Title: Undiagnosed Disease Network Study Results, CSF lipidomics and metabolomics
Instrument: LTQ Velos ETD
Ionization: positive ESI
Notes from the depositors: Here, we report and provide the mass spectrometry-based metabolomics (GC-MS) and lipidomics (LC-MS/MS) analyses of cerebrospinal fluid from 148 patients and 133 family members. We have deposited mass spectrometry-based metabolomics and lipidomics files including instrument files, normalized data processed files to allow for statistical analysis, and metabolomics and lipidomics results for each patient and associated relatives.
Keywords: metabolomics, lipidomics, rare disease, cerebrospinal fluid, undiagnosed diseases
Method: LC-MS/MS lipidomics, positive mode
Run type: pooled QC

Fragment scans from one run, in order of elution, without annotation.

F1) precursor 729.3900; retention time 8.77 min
BEGIN PEAKS
  613.349;6.6
  644.394;3.0
  669.384;27.5
  670.404;37.3
  671.363;100.0
  673.247;6.0
  685.342;2.6
  699.778;2.8
  710.872;5.6
  711.681;10.6
END PEAKS

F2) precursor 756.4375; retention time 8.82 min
BEGIN PEAKS
  538.333;16.1
  669.322;100.0
  671.579;20.5
  696.530;36.3
  697.603;21.7
  698.557;28.9
  713.531;32.1
  737.652;18.1
  738.546;32.2
  739.576;16.6
END PEAKS

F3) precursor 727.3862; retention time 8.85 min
BEGIN PEAKS
  225.096;11.7
  349.201;8.3
  389.359;13.3
  623.214;18.2
  639.536;13.5
  653.415;17.4
  667.689;11.6
  669.367;100.0
  709.538;20.2
  710.717;14.6
END PEAKS

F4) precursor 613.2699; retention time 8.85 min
BEGIN PEAKS
  181.027;7.3
  189.032;4.1
  227.048;5.5
  245.095;7.9
  283.110;13.0
  313.121;100.0
  369.184;28.1
  501.145;8.5
  557.208;82.3
  613.271;35.5
END PEAKS

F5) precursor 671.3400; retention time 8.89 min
BEGIN PEAKS
  181.026;23.2
  314.124;20.0
  369.184;47.7
  370.187;76.9
  371.190;42.3
  558.212;35.1
  559.214;48.4
  614.274;58.6
  615.276;100.0
  671.338;53.8
END PEAKS

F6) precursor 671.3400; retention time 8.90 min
BEGIN PEAKS
  369.228;3.8
  370.285;6.1
  371.243;2.4
  558.271;4.8
  559.263;4.6
  593.443;2.5
  613.441;9.8
  614.379;76.6
  615.328;100.0
  653.462;2.2
END PEAKS

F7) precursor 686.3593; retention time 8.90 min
BEGIN PEAKS
  133.087;97.1
  177.114;42.0
  219.173;33.7
  289.733;33.4
  301.213;34.8
  308.867;33.6
  411.690;34.1
  490.408;35.9
  496.281;100.0
  669.426;35.6
END PEAKS

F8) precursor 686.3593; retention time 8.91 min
BEGIN PEAKS
  429.302;4.1
  431.120;4.6
  601.357;7.5
  609.448;8.3
  626.378;7.3
  627.430;7.7
  628.436;6.6
  651.544;5.4
  668.336;17.6
  669.527;100.0
END PEAKS

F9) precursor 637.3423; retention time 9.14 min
BEGIN PEAKS
  165.032;14.3
  229.100;2.7
  241.063;7.6
  297.126;12.2
  353.189;100.0
  393.088;4.7
  525.158;6.3
  525.225;24.2
  581.286;91.4
  637.345;98.9
END PEAKS

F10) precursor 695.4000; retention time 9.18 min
BEGIN PEAKS
  353.188;3.7
  575.429;3.2
  581.281;17.1
  596.309;1.0
  608.275;1.2
  637.343;100.0
  670.570;1.0
  695.396;68.7
END PEAKS

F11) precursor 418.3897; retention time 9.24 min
BEGIN PEAKS
  181.031;71.9
  312.317;47.6
  354.370;100.0
  355.298;48.2
  357.339;25.4
  358.359;24.7
  383.216;25.7
  399.352;18.6
  400.321;63.2
  401.230;95.7
END PEAKS

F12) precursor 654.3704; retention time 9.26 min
BEGIN PEAKS
  569.230;11.0
  578.492;5.4
  591.380;5.3
  594.458;15.0
  596.358;15.4
  597.160;4.7
  615.779;5.0
  636.428;22.9
  637.355;100.0
  645.774;7.7
END PEAKS

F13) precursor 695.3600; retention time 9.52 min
BEGIN PEAKS
  175.045;2.7
  184.074;100.0
  185.078;10.9
  318.258;1.8
  413.277;7.4
  414.278;8.0
  457.192;2.4
  463.817;1.9
  468.024;1.8
  652.965;2.2
END PEAKS

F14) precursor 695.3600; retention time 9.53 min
BEGIN PEAKS
  184.044;100.0
  185.100;10.6
  413.252;31.2
  414.303;34.5
  451.351;8.1
  621.368;8.1
  635.411;30.2
  637.512;28.8
  659.450;12.6
  677.310;42.1
END PEAKS

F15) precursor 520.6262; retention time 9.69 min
BEGIN PEAKS
  461.335;3.6
  462.556;100.0
  470.497;3.4
  484.368;2.7
  485.288;2.4
  488.507;4.2
  502.445;19.7
  503.337;35.6
  511.941;2.0
  514.503;2.3
END PEAKS

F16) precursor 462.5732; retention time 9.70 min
BEGIN PEAKS
  117.043;1.1
  143.071;34.9
  144.139;1.8
  145.060;82.8
  146.069;3.3
  162.093;2.3
  319.379;1.3
  402.427;1.6
  429.651;9.6
  445.518;100.0
END PEAKS

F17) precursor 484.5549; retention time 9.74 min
BEGIN PEAKS
  166.192;22.1
  353.219;12.7
  417.721;16.5
  424.192;32.7
  425.232;30.7
  434.497;25.7
  448.487;24.4
  452.467;14.7
  466.338;99.8
  467.315;100.0
END PEAKS

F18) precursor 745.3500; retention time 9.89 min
BEGIN PEAKS
  184.166;1.3
  534.091;1.2
  684.396;1.5
  685.362;2.9
  687.294;100.0
  688.159;1.2
  701.331;1.3
  727.506;20.0
  728.593;15.6
  743.817;1.4
END PEAKS

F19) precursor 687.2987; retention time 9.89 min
BEGIN PEAKS
  147.117;2.8
  198.993;28.7
  239.048;3.8
  275.025;2.6
  331.087;33.9
  387.150;81.5
  519.112;18.9
  575.175;92.1
  631.238;100.0
  687.301;19.1
END PEAKS

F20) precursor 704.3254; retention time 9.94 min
BEGIN PEAKS
  356.109;1.4
  378.087;1.5
  400.175;1.3
  561.316;1.6
  568.797;2.0
  569.411;2.7
  648.376;3.5
  687.330;100.0
  695.327;50.2
  696.124;12.0
END PEAKS

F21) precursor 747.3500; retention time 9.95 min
BEGIN PEAKS
  561.480;4.7
  617.285;4.6
  646.553;3.8
  687.340;25.3
  688.318;51.0
  689.328;100.0
  715.660;4.5
  729.607;15.5
  730.675;4.4
  738.937;10.7
END PEAKS

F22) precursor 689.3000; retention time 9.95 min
BEGIN PEAKS
  200.990;23.2
  333.084;28.2
  388.154;21.6
  389.147;70.3
  521.109;18.6
  576.178;28.5
  577.172;87.9
  632.241;31.4
  633.236;100.0
  689.299;18.7
END PEAKS

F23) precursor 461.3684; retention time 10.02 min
BEGIN PEAKS
  162.111;20.0
  163.095;4.1
  163.117;63.6
  191.113;8.0
  204.100;6.3
  205.106;100.0
  206.112;92.8
  223.139;60.2
  400.341;5.5
  401.348;19.3
END PEAKS

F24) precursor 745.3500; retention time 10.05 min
BEGIN PEAKS
  184.046;8.1
  534.082;11.2
  660.225;5.6
  684.579;5.7
  685.523;20.9
  686.583;10.7
  687.336;91.1
  713.448;5.2
  727.562;100.0
  728.626;40.9
END PEAKS

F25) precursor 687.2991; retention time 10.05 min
BEGIN PEAKS
  147.117;2.6
  198.993;28.3
  239.048;3.8
  275.024;2.4
  331.087;34.2
  387.150;80.9
  519.111;20.1
  575.174;93.4
  631.237;100.0
  687.299;20.0
END PEAKS

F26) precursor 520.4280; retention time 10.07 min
BEGIN PEAKS
  435.149;16.3
  460.253;16.2
  461.383;67.3
  462.425;11.7
  467.363;8.6
  470.533;10.3
  484.535;8.9
  488.487;18.6
  502.513;83.7
  503.376;100.0
END PEAKS

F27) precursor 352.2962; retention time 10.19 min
BEGIN PEAKS
  114.053;100.0
  141.082;22.2
  142.085;6.4
  171.079;1.3
  173.208;1.3
  218.118;1.2
  220.261;1.2
  334.133;3.8
  335.254;1.2
END PEAKS

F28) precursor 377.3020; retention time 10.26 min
BEGIN PEAKS
  85.056;100.0
  86.064;30.3
  92.008;41.6
  102.045;18.1
  131.950;60.2
  195.105;18.0
  261.112;18.3
  317.160;20.5
  359.210;67.7
  360.245;24.0
END PEAKS

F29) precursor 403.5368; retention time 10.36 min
BEGIN PEAKS
  103.027;31.2
  174.192;28.7
  269.290;14.5
  270.267;33.3
  271.140;11.0
  329.229;28.6
  343.224;14.5
  385.314;100.0
  386.253;19.7
  387.288;13.6
END PEAKS

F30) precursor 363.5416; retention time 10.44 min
BEGIN PEAKS
  90.126;100.0
  170.131;26.2
  174.862;26.2
  254.830;26.8
  311.345;24.1
END PEAKS

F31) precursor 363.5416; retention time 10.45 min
BEGIN PEAKS
  149.091;4.9
  195.191;10.1
  225.118;3.8
  247.096;8.5
  305.120;4.1
  307.115;6.2
  317.233;5.7
  321.215;3.8
  344.681;53.2
  347.177;100.0
END PEAKS

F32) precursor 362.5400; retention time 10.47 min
BEGIN PEAKS
  99.106;2.1
  151.058;1.6
  157.175;2.0
  302.147;2.4
  305.079;2.6
  306.150;9.3
  327.158;2.6
  343.759;5.2
  344.662;100.0
  346.205;17.3
END PEAKS

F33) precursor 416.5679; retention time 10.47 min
BEGIN PEAKS
  115.087;6.7
  116.093;100.0
END PEAKS

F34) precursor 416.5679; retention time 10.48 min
BEGIN PEAKS
  115.105;4.9
  116.090;100.0
  117.089;3.6
  283.251;3.1
  331.214;1.7
  357.190;3.4
  361.325;2.0
  381.185;2.3
  397.660;27.0
  399.249;20.9
END PEAKS

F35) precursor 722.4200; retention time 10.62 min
BEGIN PEAKS
  213.118;3.8
  532.274;100.0
  533.281;26.8
  637.132;3.5
  662.102;4.0
  664.399;3.0
  704.559;6.2
  705.485;40.2
END PEAKS

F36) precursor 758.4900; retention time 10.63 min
BEGIN PEAKS
  120.966;17.9
  184.074;15.9
  219.176;14.5
  254.249;9.2
  374.208;60.9
  385.274;34.5
  407.257;49.1
  415.036;8.2
  487.214;7.7
  505.234;100.0
END PEAKS

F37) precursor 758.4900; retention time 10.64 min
BEGIN PEAKS
  374.239;26.3
  503.037;11.1
  505.244;100.0
  506.243;8.4
  698.544;11.6
  699.384;15.3
  702.424;10.9
  740.490;21.2
  741.562;35.0
  758.482;52.4
END PEAKS

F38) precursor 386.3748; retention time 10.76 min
BEGIN PEAKS
  181.150;6.0
  228.206;12.4
  255.144;12.2
  325.387;6.4
  326.225;6.6
  327.180;7.8
  351.234;8.2
  368.248;25.2
  369.165;57.2
  386.373;100.0
END PEAKS

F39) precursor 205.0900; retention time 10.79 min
BEGIN PEAKS
  95.116;10.5
  109.138;12.6
  134.992;5.6
  145.071;32.2
  148.975;100.0
  159.118;18.7
  161.183;12.1
  177.145;56.9
  187.102;61.6
  188.106;8.3
END PEAKS

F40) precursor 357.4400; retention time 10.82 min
BEGIN PEAKS
  171.086;20.5
  209.126;11.2
  225.117;11.4
  255.160;100.0
  269.138;10.4
  273.296;16.7
  283.249;9.0
  297.175;7.7
  339.213;39.6
  340.303;7.4
END PEAKS

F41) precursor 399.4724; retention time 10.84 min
BEGIN PEAKS
  115.050;16.8
  146.089;12.2
  199.146;11.7
  255.088;9.0
  267.126;7.1
  299.131;100.0
  311.272;33.4
  339.185;9.1
  353.268;7.0
  381.224;31.2
END PEAKS

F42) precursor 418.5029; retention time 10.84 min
BEGIN PEAKS
  98.975;1.4
  357.440;24.4
  358.316;1.9
  358.336;2.2
  358.356;2.3
  358.663;1.4
  358.724;1.4
  375.449;6.8
  376.457;100.0
  377.460;26.1
END PEAKS

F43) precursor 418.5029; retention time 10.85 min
BEGIN PEAKS
  341.290;5.2
  360.447;11.8
  361.212;4.4
  376.423;100.0
  377.432;34.4
  383.384;12.9
  386.335;4.7
  400.295;19.4
  401.244;41.3
  409.956;4.1
END PEAKS

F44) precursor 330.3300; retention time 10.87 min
BEGIN PEAKS
  169.128;2.7
  186.220;1.8
  207.200;4.1
  253.162;2.4
  256.103;2.2
  267.309;2.0
  270.279;7.3
  286.179;2.3
  312.295;51.5
  313.306;100.0
END PEAKS

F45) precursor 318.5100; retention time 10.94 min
BEGIN PEAKS
  95.134;88.5
  111.146;100.0
  123.970;15.5
END PEAKS

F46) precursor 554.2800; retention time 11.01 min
BEGIN PEAKS
  203.038;2.3
  204.041;1.4
  205.035;5.4
  324.071;23.8
  325.074;34.4
  326.068;100.0
  344.078;1.3
  554.281;1.1
END PEAKS

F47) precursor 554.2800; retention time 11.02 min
BEGIN PEAKS
  324.183;32.2
  325.208;46.8
  326.063;100.0
  326.686;2.5
END PEAKS

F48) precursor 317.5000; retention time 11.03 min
BEGIN PEAKS
  159.119;69.5
  175.172;63.0
  189.230;39.4
  191.132;20.0
  235.771;42.6
  257.082;40.7
  271.337;34.4
  272.830;25.4
  296.693;24.0
  299.335;100.0
END PEAKS

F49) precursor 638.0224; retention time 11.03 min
BEGIN PEAKS
  98.034;14.4
  133.086;24.5
  177.111;14.9
  273.113;15.0
  330.247;38.4
  393.091;19.9
  525.182;42.9
  526.184;52.5
  581.242;69.0
  582.246;100.0
END PEAKS

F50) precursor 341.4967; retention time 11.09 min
BEGIN PEAKS
  123.041;17.3
  170.996;29.3
  173.011;28.5
  181.054;17.3
  181.084;26.0
  183.064;52.4
  209.079;100.0
  313.058;19.2
  323.071;18.3
  324.988;82.7
END PEAKS

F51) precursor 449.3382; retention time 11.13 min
BEGIN PEAKS
  291.231;6.2
  319.398;9.6
  364.285;7.1
  389.160;26.2
  391.278;8.4
  403.380;6.4
  413.335;7.4
  431.290;64.9
  432.139;9.2
  449.341;100.0
END PEAKS

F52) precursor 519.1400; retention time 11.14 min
BEGIN PEAKS
  107.049;49.0
  147.065;22.5
  149.046;48.1
  179.108;47.9
  234.053;46.7
  279.251;20.9
  281.052;100.0
  299.063;51.8
  306.112;25.7
  344.978;29.0
END PEAKS

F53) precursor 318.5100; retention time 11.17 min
BEGIN PEAKS
  82.029;11.5
  104.970;6.7
  111.095;100.0
  124.084;11.9
  138.163;20.4
  159.172;26.3
  180.103;6.5
  254.741;9.0
  299.829;11.9
END PEAKS

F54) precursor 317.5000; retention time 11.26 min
BEGIN PEAKS
  143.148;74.0
  155.195;39.8
  163.208;34.3
  173.095;37.8
  257.065;42.3
  259.966;37.1
  273.255;31.1
  285.307;39.9
  299.219;100.0
  314.180;48.6
END PEAKS

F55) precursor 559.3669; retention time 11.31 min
BEGIN PEAKS
  371.267;16.8
  429.315;16.9
  499.332;25.4
  500.466;12.7
  503.230;59.7
  515.425;14.6
  523.190;28.5
  540.681;22.4
  541.401;100.0
  542.382;38.5
END PEAKS

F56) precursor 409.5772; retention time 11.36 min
BEGIN PEAKS
  109.129;100.0
  110.099;2.3
  348.706;4.3
  378.178;6.7
  391.450;11.2
END PEAKS

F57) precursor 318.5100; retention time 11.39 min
BEGIN PEAKS
  95.133;100.0
  99.095;4.4
  126.165;12.8
  157.201;16.2
  206.179;14.4
  218.175;4.4
  283.306;5.0
  301.179;15.6
END PEAKS

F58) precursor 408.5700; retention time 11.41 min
BEGIN PEAKS
  107.070;2.2
  108.090;61.3
  109.093;100.0
  110.052;1.7
  375.682;41.2
  390.450;23.2
  391.361;2.3
END PEAKS

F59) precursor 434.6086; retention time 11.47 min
BEGIN PEAKS
  116.101;2.4
  133.128;2.5
  134.134;100.0
  135.137;1.6
END PEAKS

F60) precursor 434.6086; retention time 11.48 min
BEGIN PEAKS
  133.130;2.6
  134.107;100.0
  135.062;5.1
  415.827;5.9
  416.655;89.5
  417.462;4.3
END PEAKS
